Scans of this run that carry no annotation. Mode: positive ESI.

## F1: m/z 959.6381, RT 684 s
M/Z	117.0891	175.1357	365.1060	366.1063	417.2454	475.2918	533.3273	591.3745	649.4141	707.4538	823.5406	881.5795	903.7415	959.6398
Abund	4	3	20	3	3	6	5	3	4	4	3	4	6	100

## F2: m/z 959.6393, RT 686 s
M/Z	80.9480	87.0463	365.1045	366.1062	417.2454	487.0119	591.3751	707.4605	708.4591	823.5439	903.7409	904.7465	957.6611	959.6385
Abund	3	4	24	5	3	4	4	4	3	5	7	5	7	100

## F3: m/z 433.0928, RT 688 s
M/Z	185.0410	203.0532	204.0553	365.1066	366.1071
Abund	17	46	7	100	13

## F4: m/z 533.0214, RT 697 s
M/Z	185.0443	203.0535	365.1055	366.1092	367.1122	426.8007	531.3895
Abund	8	29	100	15	4	3	8

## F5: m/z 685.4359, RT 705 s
M/Z	365.1031	685.4362
Abund	1	100

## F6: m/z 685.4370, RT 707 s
M/Z	365.1058	685.4367
Abund	1	100

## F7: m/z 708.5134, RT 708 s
M/Z	203.0538	365.1054	366.1102	439.2007	495.2686	496.2736	551.3320	552.3322	607.3924	608.3934	609.3969	663.4523	664.4568	665.4570
Abund	12	100	15	5	42	13	59	21	56	28	5	52	19	5

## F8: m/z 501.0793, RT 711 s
M/Z	135.0027	185.0437	203.0527	204.0539	365.1060	366.1081
Abund	3	19	31	5	100	21

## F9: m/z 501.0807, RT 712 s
M/Z	158.9659	185.0436	203.0521	204.0567	365.1055	366.1093
Abund	3	14	33	5	100	12

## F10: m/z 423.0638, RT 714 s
M/Z	146.9835	185.0417	203.0526	221.0542	321.1442	365.1059	366.1049	367.1089	421.2323
Abund	7	26	70	5	16	100	6	6	16

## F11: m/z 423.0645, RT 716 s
M/Z	146.9806	185.0411	203.0520	221.0488	321.1438	365.1061	366.1120	421.2256
Abund	10	15	65	5	10	100	16	12

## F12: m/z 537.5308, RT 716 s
M/Z	281.2953	282.2795	283.2836	299.3068	300.3090	365.1031
Abund	19	100	23	23	6	7

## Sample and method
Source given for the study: food metagenome
Mass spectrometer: maXis
Food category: food_source_plant
Setting: solid material, frozen
Extract: ethanol-water (19:1)
Material: Hard_candy
Method: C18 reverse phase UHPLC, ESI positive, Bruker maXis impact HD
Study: GFOP - Food - Beverage - Data set 1
MassIVE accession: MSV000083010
